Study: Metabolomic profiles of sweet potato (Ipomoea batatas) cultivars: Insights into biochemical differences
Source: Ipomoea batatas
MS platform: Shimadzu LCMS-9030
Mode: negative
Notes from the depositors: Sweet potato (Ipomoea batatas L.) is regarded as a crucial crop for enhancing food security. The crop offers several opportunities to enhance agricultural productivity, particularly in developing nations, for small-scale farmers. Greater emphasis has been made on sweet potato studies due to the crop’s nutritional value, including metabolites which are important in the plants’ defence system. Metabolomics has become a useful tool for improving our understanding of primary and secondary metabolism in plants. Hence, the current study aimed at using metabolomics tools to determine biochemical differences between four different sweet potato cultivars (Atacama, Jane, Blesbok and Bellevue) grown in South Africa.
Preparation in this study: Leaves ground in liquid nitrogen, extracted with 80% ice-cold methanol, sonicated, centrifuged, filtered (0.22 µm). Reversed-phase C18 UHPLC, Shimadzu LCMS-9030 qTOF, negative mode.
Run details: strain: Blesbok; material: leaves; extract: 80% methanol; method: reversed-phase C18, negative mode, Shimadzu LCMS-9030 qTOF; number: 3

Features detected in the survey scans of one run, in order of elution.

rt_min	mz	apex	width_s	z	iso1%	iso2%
4.11	879.3701	1.1e3	4	-	-	-
4.11	433.2451	1.0e3	5	-	-	-
4.11	515.2510	3.4e3	3	-	-	-
4.11	501.1412	2.1e3	6	-	-	-
4.11	967.2732	2.0e3	4	1	52	-
4.11	581.2195	1.7e3	2	-	-	-
4.11	839.3203	1.2e3	2	-	-	-
4.11	827.2254	1.1e3	4	-	-	-
4.11	901.3031	1.0e3	2	-	-	-
4.11	793.3636	2.0e3	3	-	-	-
4.11	290.2103	9.9e2	4	-	-	-
4.12	897.2520	2.0e3	4	-	-	-
4.12	767.2132	1.9e3	5	1	48	-
4.12	949.3761	1.0e3	4	-	-	-
4.12	809.3641	9.5e2	2	-	-	-
4.12	835.2513	2.6e3	4	1	42	-
4.12	475.1560	2.2e3	5	-	-	-
4.12	925.3540	1.4e3	5	1	49	71
4.12	819.2555	1.4e3	4	1	54	-
4.12	783.3417	1.2e3	1	-	-	-
4.12	249.0616	1.1e3	5	-	-	-
4.12	515.2817	9.4e2	3	-	-	-
4.12	985.2729	9.1e2	2	-	-	-
4.12	913.1432	2.9e3	4	-	-	-
4.12	601.1775	2.1e3	4	-	-	-
4.12	413.1467	1.9e3	6	1	29	-
4.12	357.0997	1.7e3	5	-	-	-
4.12	753.2090	1.6e3	4	-	-	-
4.12	735.2734	1.2e3	5	-	-	-
4.12	289.5180	1.2e3	1	-	-	-
4.12	289.3358	1.0e3	3	-	-	-
4.12	837.2606	9.7e2	2	-	-	-
4.12	961.2432	9.2e2	4	-	-	-
4.13	497.2074	3.3e3	5	1	33	-
4.13	809.3078	1.8e3	4	-	-	-
4.13	907.2369	1.0e3	3	-	-	-
4.13	941.1484	1.0e3	2	-	-	-
4.13	839.3546	9.1e2	2	-	-	-
4.13	859.1059	9.1e2	4	-	-	-
4.13	707.1096	2.2e3	3	-	-	-
4.13	725.3428	1.5e3	3	-	-	-
4.13	883.2515	1.4e3	4	1	71	63
4.13	898.2561	1.1e3	4	-	-	-
4.13	976.2318	9.5e2	3	-	-	-
4.14	685.0897	1.8e3	3	1	35	-
4.14	601.2125	1.7e3	3	-	-	-
4.14	801.2550	1.6e3	4	-	-	-
4.14	594.1351	1.5e3	6	-	-	-
4.14	949.1514	1.4e3	4	-	-	-
4.14	396.1231	1.3e3	5	3	36	-
4.14	933.1191	1.3e3	6	1	57	-
4.14	395.2231	1.2e3	4	-	-	-
4.14	727.2621	1.1e3	5	-	-	-
4.14	629.1269	1.1e3	6	-	-	-
4.14	813.0070	3.2e3	4	1	43	21
4.14	643.2064	2.0e3	12	-	-	-
4.15	373.1873	3.3e3	5	-	-	-
4.15	314.9709	2.5e3	2	-	-	-
4.15	893.3301	2.2e3	3	1	54	-
4.15	547.2196	1.5e3	3	-	-	-
4.15	553.1340	1.3e3	5	1	40	-
4.15	914.1458	1.2e3	4	1	55	-
4.15	413.2182	1.0e3	4	-	-	-
4.15	893.1833	2.3e3	4	1	61	-
4.15	955.4023	2.2e3	4	1	49	-
4.15	823.5579	1.9e3	5	1	61	-
4.15	411.1667	1.9e3	6	-	-	-
4.15	395.2305	1.3e3	1	-	-	-
4.15	395.4246	1.3e3	2	-	-	-
4.15	392.9927	1.1e3	6	-	-	-
4.15	726.3505	1.1e3	6	-	-	-
4.15	825.3014	9.9e2	4	-	-	-
4.16	975.2263	1.6e3	5	-	-	-
4.16	971.3976	1.4e3	5	1	47	-
4.16	415.1984	1.8e3	7	-	-	-
4.16	555.1512	1.2e3	5	-	-	-
4.16	567.2095	1.0e3	14	-	-	-
4.16	537.1981	9.1e2	6	-	-	-
4.16	309.1017	9.1e2	5	-	-	-
4.17	416.9904	3.2e3	5	1	22	-
4.17	535.1831	2.7e3	5	1	31	-
4.17	462.9961	2.0e3	4	-	-	-
4.17	391.1979	1.2e3	8	-	-	-
4.17	725.3510	2.8e3	6	-	-	-
4.17	601.1846	2.1e3	2	-	-	-
4.17	589.2405	1.3e3	2	-	-	-
4.17	625.1591	1.3e3	7	-	-	-
4.17	386.1283	1.1e3	5	-	-	-
4.17	420.1965	1.6e3	12	-	-	-
4.17	289.2122	1.5e3	7	-	-	-
4.17	708.3097	1.2e3	3	1	60	-
4.17	999.2235	1.1e3	3	-	-	-
4.18	454.1810	2.0e3	5	-	-	-
4.18	317.0690	1.7e3	4	-	-	-
4.18	536.2543	1.5e3	2	2	60	-
4.18	459.1878	1.4e3	4	-	-	-
4.18	837.3441	8.9e2	5	-	-	-
4.18	739.2303	3.4e3	10	-	-	-
4.18	333.1091	1.1e3	4	-	-	-
4.18	800.2876	1.0e3	3	-	-	-
4.18	835.3437	3.1e3	5	-	-	-
4.19	724.6611	2.5e3	1	-	-	-
4.19	596.3099	1.9e3	4	2	62	-
4.19	905.1835	1.3e3	4	-	-	-
4.19	610.2084	1.0e3	6	-	-	-
4.19	593.2606	1.0e3	6	-	-	-
4.19	418.1913	3.0e3	5	-	-	-
4.19	791.4920	2.0e3	5	-	-	-
4.19	682.2815	1.8e3	13	-	-	-
4.19	625.1908	1.4e3	6	-	-	-
4.19	389.2551	1.2e3	8	-	-	-
4.19	589.2304	1.1e3	2	-	-	-
4.19	459.2246	3.6e3	12	1	38	-
4.19	364.1771	1.9e3	4	1	31	-
4.19	711.2338	1.0e3	5	-	-	-
4.20	799.2853	2.4e3	4	-	-	-
4.20	953.3870	1.8e3	8	1	61	-
4.20	605.2198	1.7e3	7	-	-	-
4.20	836.3467	1.6e3	5	-	-	-
4.20	771.3671	1.0e3	7	-	-	-
4.20	775.4735	1.7e3	5	1	50	-
4.20	583.2095	1.1e3	8	-	-	-
4.20	792.4948	9.4e2	4	-	-	-
4.20	755.2325	9.3e2	3	-	-	-
4.21	432.2032	1.3e3	7	-	-	-
4.21	724.6779	1.3e3	1	2	49	-
4.21	722.2237	1.2e3	5	-	-	-
4.21	711.3968	1.1e3	5	-	-	-
4.21	477.2338	1.1e3	8	-	-	-
4.21	637.2885	1.3e3	9	-	-	-
4.21	724.6512	1.3e3	1	-	-	-
4.21	423.1674	2.7e3	5	1	34	-
4.21	740.4943	2.5e3	4	1	52	-
4.21	398.1319	2.0e3	4	1	33	-
4.21	589.2361	1.3e3	3	-	-	-
4.21	531.2339	1.2e3	1	-	-	-
4.21	533.2034	9.4e2	3	-	-	-
4.22	330.1351	2.2e3	4	-	-	-
4.22	989.6237	1.9e3	3	1	57	-
4.22	314.9887	1.4e3	2	-	-	-
4.22	887.4512	1.4e3	4	-	-	-
4.22	395.1126	1.2e3	3	-	-	-
4.22	689.2848	1.0e3	4	-	-	-
4.22	649.3073	1.0e3	6	-	-	-
4.22	691.2640	9.0e2	6	-	-	-
4.22	459.2609	1.6e3	5	1	33	-
4.22	579.2829	1.4e3	9	-	-	-
4.22	895.2685	1.2e3	8	-	-	-
4.22	513.2027	2.9e3	7	1	31	-
4.22	467.2141	2.7e3	5	1	29	-
4.22	335.1172	1.6e3	6	-	-	-
4.22	523.2198	1.3e3	5	-	-	-
4.22	738.2195	1.2e3	5	-	-	-
4.22	699.2653	1.1e3	2	-	-	-
4.23	581.2562	2.4e3	5	-	-	-
4.23	721.2201	2.2e3	6	-	-	-
4.23	481.1731	1.8e3	11	-	-	-
4.23	275.1140	1.6e3	4	-	-	-
4.23	675.2674	1.5e3	10	-	-	-
4.23	724.6633	1.4e3	2	-	-	-
4.23	687.2642	1.3e3	5	-	-	-
4.23	591.2097	1.3e3	4	-	-	-
4.23	677.2473	1.0e3	6	-	-	-
4.23	620.2449	3.0e3	9	1	43	-
4.23	576.2510	2.3e3	13	-	-	-
4.23	769.2420	1.9e3	8	-	-	-
4.23	319.1670	1.5e3	4	-	-	-
4.23	622.2860	1.4e3	3	-	-	-
4.23	711.2884	1.1e3	4	-	-	-
4.24	595.2778	1.8e3	7	1	45	-
4.24	458.1252	1.1e3	4	-	-	-
4.24	563.2641	1.0e3	3	-	-	-
4.24	608.2714	9.5e2	4	-	-	-
4.24	737.2157	2.3e3	5	-	-	-
4.24	659.2394	1.2e3	7	-	-	-
4.24	733.2881	1.2e3	3	-	-	-
4.24	749.2676	9.4e2	7	-	-	-
4.24	745.2734	3.4e3	7	1	46	-
4.24	611.1785	2.8e3	10	1	44	-
4.24	569.2253	2.4e3	10	-	-	-
4.24	740.2346	1.6e3	9	-	-	-
4.24	511.2562	1.2e3	5	-	-	-
4.24	761.2443	1.2e3	2	-	-	-
4.24	525.2433	1.1e3	1	-	-	-
4.24	494.2122	1.1e3	6	-	-	-
4.24	469.1411	9.7e2	5	-	-	-
4.24	770.2451	9.7e2	7	-	-	-
4.25	701.2817	1.9e3	4	-	-	-
4.25	751.2833	1.9e3	5	1	53	-
4.25	599.2828	1.5e3	8	-	-	-
4.25	761.2558	1.2e3	6	-	-	-
4.25	659.2728	1.2e3	11	-	-	-
4.25	468.1427	1.2e3	4	-	-	-
4.25	797.2855	1.2e3	4	-	-	-
4.25	707.2931	1.1e3	5	-	-	-
4.25	381.1229	9.2e2	4	-	-	-
4.25	455.1605	3.6e3	5	-	-	-
4.25	617.2250	3.1e3	11	-	-	-
4.25	563.3085	2.8e3	7	-	-	-
4.25	609.3139	2.6e3	6	1	39	-
